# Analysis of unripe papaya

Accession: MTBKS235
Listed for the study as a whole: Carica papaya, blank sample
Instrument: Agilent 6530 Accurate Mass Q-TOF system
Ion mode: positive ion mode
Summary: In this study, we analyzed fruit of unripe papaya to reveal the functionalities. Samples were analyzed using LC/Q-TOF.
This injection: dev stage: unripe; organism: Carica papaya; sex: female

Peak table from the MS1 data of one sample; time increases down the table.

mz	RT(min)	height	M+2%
114.950	2.02	1.7e3	-
129.065	2.03	2.9e3	-
189.086	2.03	2.8e3	-
365.106	2.03	2.4e3	-
115.038	2.03	1.9e3	-
397.042	2.03	2.8e3	-
290.068	2.03	1.5e3	-
371.079	2.03	1.5e3	-
161.093	2.04	2.7e3	-
182.981	2.04	1.9e3	-
326.119	2.04	1.7e3	-
458.185	2.04	1.3e3	-
128.040	2.04	1.2e3	-
154.968	2.04	1.5e3	-
205.107	2.05	2.5e3	-
396.034	2.05	2.1e3	-
236.113	2.05	2.8e3	-
443.048	2.05	1.5e3	-
190.017	2.05	1.4e3	-
323.141	2.06	1.5e3	-
200.013	2.06	1.5e3	-
147.025	2.07	1.9e3	-
126.960	2.07	1.3e3	-
296.127	2.08	2.5e3	-
182.984	2.08	2.0e3	-
260.108	2.09	1.2e3	-
190.966	2.09	1.4e3	-
147.022	2.10	1.4e3	-
259.093	2.10	2.5e3	-
114.054	2.10	1.7e3	-
283.128	2.11	1.4e3	-
129.968	2.11	1.2e3	-
100.940	2.11	1.2e3	-
301.139	2.12	2.6e3	-
158.081	2.12	2.3e3	-
139.968	2.12	1.6e3	-
98.059	2.12	1.4e3	-
133.093	2.13	2.6e3	-
115.089	2.13	1.9e3	-
200.006	2.13	1.4e3	-
305.218	2.13	1.2e3	-
157.096	2.15	2.1e3	-
348.070	2.15	2.5e3	-
114.981	2.15	2.0e3	-
111.984	2.16	2.0e3	-
206.100	2.16	1.3e3	-
155.972	2.16	1.2e3	-
147.068	2.16	1.8e3	-
100.932	2.17	1.2e3	-
275.159	2.17	2.1e3	-
154.967	2.18	2.1e3	-
158.079	2.18	1.5e3	-
109.945	2.18	1.6e3	-
160.098	2.19	1.8e3	-
129.053	2.19	1.4e3	-
77.502	2.19	1.2e3	-
193.069	2.19	2.0e3	-
186.960	2.19	1.7e3	-
70.958	2.19	1.6e3	-
99.968	2.19	1.4e3	-
143.036	2.19	1.4e3	-
156.972	2.19	1.3e3	-
244.095	2.20	1.4e3	-
142.051	2.20	1.2e3	-
116.035	2.20	1.2e3	-
102.013	2.20	1.2e3	-
278.121	2.20	1.6e3	-
445.182	2.20	1.2e3	-
161.055	2.21	2.0e3	-
256.082	2.21	1.7e3	-
116.977	2.21	1.4e3	-
244.093	2.21	1.5e3	-
307.147	2.21	1.2e3	-
129.970	2.21	1.2e3	-
203.112	2.23	1.5e3	-
121.138	2.23	1.5e3	-
295.113	2.23	2.1e3	-
271.082	2.24	1.7e3	-
128.070	2.24	1.5e3	-
109.031	2.24	2.0e3	-
143.034	2.24	1.2e3	-
150.078	2.25	2.9e3	-
114.982	2.26	2.2e3	-
186.963	2.26	1.5e3	-
100.933	2.27	1.8e3	-
143.960	2.27	1.6e3	-
139.969	2.27	1.6e3	-
186.959	2.28	1.9e3	-
205.117	2.28	1.7e3	-
167.091	2.28	2.6e3	-
99.927	2.29	1.6e3	-
112.958	2.30	2.2e3	-
300.128	2.30	1.3e3	-
142.052	2.31	1.2e3	-
114.979	2.31	1.6e3	-
117.935	2.32	2.0e3	-
231.131	2.32	1.8e3	-
159.967	2.32	1.3e3	-
89.940	2.33	1.4e3	-
159.970	2.33	1.4e3	-
